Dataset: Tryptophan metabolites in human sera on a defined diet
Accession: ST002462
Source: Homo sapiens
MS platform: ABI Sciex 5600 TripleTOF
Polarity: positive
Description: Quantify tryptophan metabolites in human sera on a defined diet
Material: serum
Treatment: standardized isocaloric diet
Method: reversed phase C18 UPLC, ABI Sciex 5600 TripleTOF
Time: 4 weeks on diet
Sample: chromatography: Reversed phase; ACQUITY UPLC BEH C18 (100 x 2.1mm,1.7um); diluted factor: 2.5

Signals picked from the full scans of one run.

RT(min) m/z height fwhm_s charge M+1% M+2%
13.23 334.351 2.7e2 18 - - -
13.23 220.205 2.3e2 129 - - -
13.23 255.280 2.3e2 21 - - -
13.23 362.308 2.3e2 18 - - -
13.23 395.253 2.0e2 14 - - -
13.23 326.271 1.7e2 16 - - -
13.23 251.155 1.6e2 21 - - -
13.23 256.291 1.4e2 11 - - -
13.26 213.172 7.6e2 16 - - -
13.26 356.337 6.7e2 25 - - -
13.26 325.238 6.3e2 21 - - -
13.26 363.296 5.7e2 18 - - -
13.26 241.206 5.4e2 14 - - -
13.26 309.241 3.4e2 25 - - -
13.26 239.118 2.9e2 21 - - -
13.26 136.125 2.3e2 64 - - -
13.26 321.242 2.0e2 46 - - -
13.26 315.214 1.8e2 23 - - -
13.30 332.248 7.2e2 16 - - -
13.30 421.390 2.1e2 25 - - -
13.34 125.108 9.9e2 9 - - -
13.34 170.135 8.3e2 25 - - -
13.34 261.251 7.7e2 9 - - -
13.34 414.240 7.1e2 21 - - -
13.34 153.106 6.9e2 23 - - -
13.34 221.178 6.4e2 9 - - -
13.34 135.093 4.9e2 25 - - -
13.34 97.109 3.2e2 18 - - -
13.34 310.273 3.0e2 53 - - -
13.34 323.258 2.8e2 28 - - -
13.34 255.226 2.7e2 16 - - -
13.34 107.095 2.3e2 25 - - -
13.34 243.237 2.3e2 39 - - -
13.34 356.397 1.9e2 14 - - -
13.38 401.270 5.9e2 14 - - -
13.38 142.137 3.9e2 23 - - -
13.38 307.224 3.8e2 28 - - -
13.38 349.227 3.3e2 30 - - -
13.38 324.217 2.1e2 9 - - -
13.38 361.282 1.5e2 34 - - -
13.38 273.202 1.5e2 18 - - -
13.42 310.237 9.7e2 11 - - -
13.42 430.442 9.3e2 9 - - -
13.42 443.349 8.3e2 12 - - -
13.42 455.351 8.2e2 12 - - -
13.42 451.862 7.5e2 16 - - -
13.42 281.205 7.0e2 21 - - -
13.42 473.877 6.9e2 14 2 60 -
13.42 212.188 6.9e2 11 - - -
13.42 230.200 6.4e2 16 - - -
13.42 465.365 5.5e2 12 - - -
13.42 483.354 5.3e2 16 - - -
13.42 188.148 4.9e2 11 - - -
13.42 264.227 4.8e2 18 - - -
13.42 498.875 4.5e2 14 - - -
13.42 445.385 4.4e2 18 - - -
13.42 480.367 3.8e2 30 - - -
13.42 303.230 3.3e2 21 - - -
13.42 333.313 3.1e2 16 - - -
13.42 341.284 2.7e2 39 - - -
13.42 448.406 2.5e2 23 - - -
13.46 194.137 9.4e2 16 - - -
13.46 429.429 6.6e2 12 - - -
13.46 186.169 4.2e2 18 - - -
13.46 350.838 2.3e2 62 - - -
13.46 149.147 2.0e2 57 - - -
13.46 279.127 2.0e2 18 - - -
13.46 161.149 1.9e2 23 - - -
13.46 205.181 1.1e2 16 - - -
13.49 396.285 8.9e2 9 - - -
13.49 399.317 7.9e2 11 - - -
13.49 437.305 7.4e2 12 - - -
13.49 407.831 5.9e2 11 - - -
13.49 255.261 5.3e2 16 - - -
13.49 447.328 3.5e2 21 - - -
13.49 436.399 3.3e2 21 - - -
13.49 451.432 2.6e2 39 - - -
13.49 378.303 2.1e2 23 - - -
13.49 305.246 1.6e2 25 - - -
13.53 281.281 1.1e3 44 - - -
13.53 452.335 1.1e3 21 - - -
13.53 373.320 8.0e2 12 - - -
13.53 251.193 7.2e2 9 - - -
13.53 299.330 6.8e2 41 - - -
13.53 337.277 5.8e2 9 - - -
13.53 366.343 4.0e2 23 - - -
13.53 365.336 3.6e2 14 - - -
13.53 464.373 3.5e2 16 - - -
13.57 367.255 9.8e2 11 - - -
13.57 229.169 8.7e2 9 - - -
13.57 375.335 6.2e2 18 - - -
13.57 52.021 5.9e2 14 - - -
13.57 430.354 5.8e2 16 - - -
13.57 55.044 5.3e2 16 - - -
13.57 227.226 4.5e2 16 - - -
13.57 211.135 4.2e2 14 - - -
13.57 276.264 2.6e2 14 - - -
13.61 316.262 8.6e2 18 - - -
13.61 290.195 7.4e2 9 - - -
13.61 364.328 6.3e2 18 - - -
13.61 452.329 5.5e2 25 - - -
13.61 487.386 5.3e2 25 - - -
13.61 394.305 4.9e2 21 - - -
13.61 371.404 4.8e2 28 - - -
13.61 385.358 4.4e2 14 - - -
13.61 289.286 4.3e2 14 - - -
13.61 368.383 3.7e2 32 - - -
13.61 442.353 3.3e2 11 - - -
13.61 455.430 3.2e2 14 - - -
13.61 431.404 2.0e2 18 - - -
13.61 368.346 1.6e2 18 - - -
13.61 385.226 1.6e2 21 - - -
13.65 269.243 9.1e2 18 - - -
13.65 367.291 4.3e2 18 - - -
13.65 491.442 4.3e2 11 - - -
13.65 451.440 3.7e2 14 - - -
13.65 340.326 3.7e2 28 - - -
13.65 282.282 3.5e2 21 - - -
13.65 433.427 3.5e2 21 - - -
13.65 324.329 2.5e2 21 - - -
13.65 365.238 2.1e2 39 - - -
13.65 283.294 1.9e2 44 - - -
13.65 299.293 1.7e2 55 - - -
13.65 492.419 1.6e2 14 - - -
13.65 355.153 1.4e2 37 - - -
13.69 361.318 1.1e3 9 - - -
13.69 449.345 9.5e2 9 - - -
13.69 494.891 5.3e2 9 - - -
13.69 337.314 4.2e2 14 - - -
13.69 299.296 2.9e2 23 - - -
13.69 145.137 2.0e2 44 - - -
13.72 392.336 1.1e3 25 - - -
13.72 362.347 9.6e2 9 - - -
13.72 419.368 7.9e2 21 1 23 -
13.72 266.204 7.6e2 11 - - -
13.72 245.254 7.3e2 23 - - -
13.72 212.190 7.2e2 9 - - -
13.72 227.190 4.8e2 14 - - -
13.72 412.283 4.3e2 21 - - -
13.72 222.206 4.1e2 9 - - -
13.72 417.350 3.9e2 18 - - -
13.72 179.162 3.5e2 41 - - -
13.72 175.167 3.4e2 14 - - -
13.72 384.372 2.9e2 14 - - -
13.72 195.159 2.4e2 14 - - -
13.72 469.895 2.4e2 9 - - -
13.72 359.341 2.1e2 11 - - -
13.76 295.298 1.1e3 21 - - -
13.76 382.488 1.1e3 18 1 20 -
13.76 436.855 7.7e2 16 - - -
13.76 431.438 6.8e2 14 - - -
13.76 211.193 6.6e2 14 - - -
13.76 209.177 5.5e2 14 - - -
13.76 399.373 5.0e2 14 - - -
13.76 421.390 4.7e2 14 - - -
13.76 193.179 4.3e2 21 - - -
13.76 394.312 3.9e2 28 - - -
13.76 208.194 3.7e2 9 - - -
13.76 294.203 3.6e2 9 - - -
13.76 306.276 3.6e2 23 - - -
13.76 198.207 3.5e2 11 - - -
13.76 463.398 3.4e2 14 - - -
13.76 376.282 3.1e2 14 - - -
13.76 405.315 2.9e2 28 - - -
13.76 191.164 2.9e2 9 - - -
13.76 377.312 2.8e2 37 - - -
13.76 300.179 2.4e2 14 - - -
13.76 181.177 2.2e2 16 - - -
13.76 467.361 2.2e2 37 - - -
13.76 381.270 1.5e2 21 - - -
13.80 428.341 8.7e2 16 2 36 -
13.80 237.211 8.2e2 14 - - -
13.80 288.669 7.2e2 12 - - -
13.80 460.340 4.6e2 14 - - -
13.80 425.862 2.0e2 12 - - -
13.80 163.164 2.0e2 46 - - -
13.84 473.406 2.8e2 21 - - -
13.88 349.330 9.8e2 32 2 37 -
13.88 200.186 9.6e2 11 - - -
13.88 406.324 7.8e2 18 - - -
13.88 414.839 7.3e2 16 - - -
13.88 124.098 6.5e2 23 - - -
13.88 255.259 6.1e2 16 - - -
13.88 53.017 4.9e2 25 - - -
13.88 499.052 4.6e2 11 - - -
13.88 114.102 3.7e2 32 - - -
13.88 95.093 2.6e2 57 - - -
13.88 156.125 2.4e2 46 - - -
13.88 360.334 2.3e2 18 - - -
13.88 123.110 1.9e2 23 - - -
13.88 351.298 1.7e2 23 - - -
13.88 130.062 1.6e2 41 - - -
13.88 118.097 1.5e2 18 - - -
13.88 263.227 1.5e2 23 - - -
13.88 259.197 1.3e2 21 - - -
13.88 188.074 1.2e2 28 - - -
13.95 373.286 8.8e2 18 - - -
13.95 240.127 8.7e2 11 - - -
13.95 351.327 7.2e2 18 2 45 -
13.95 313.312 7.0e2 16 - - -
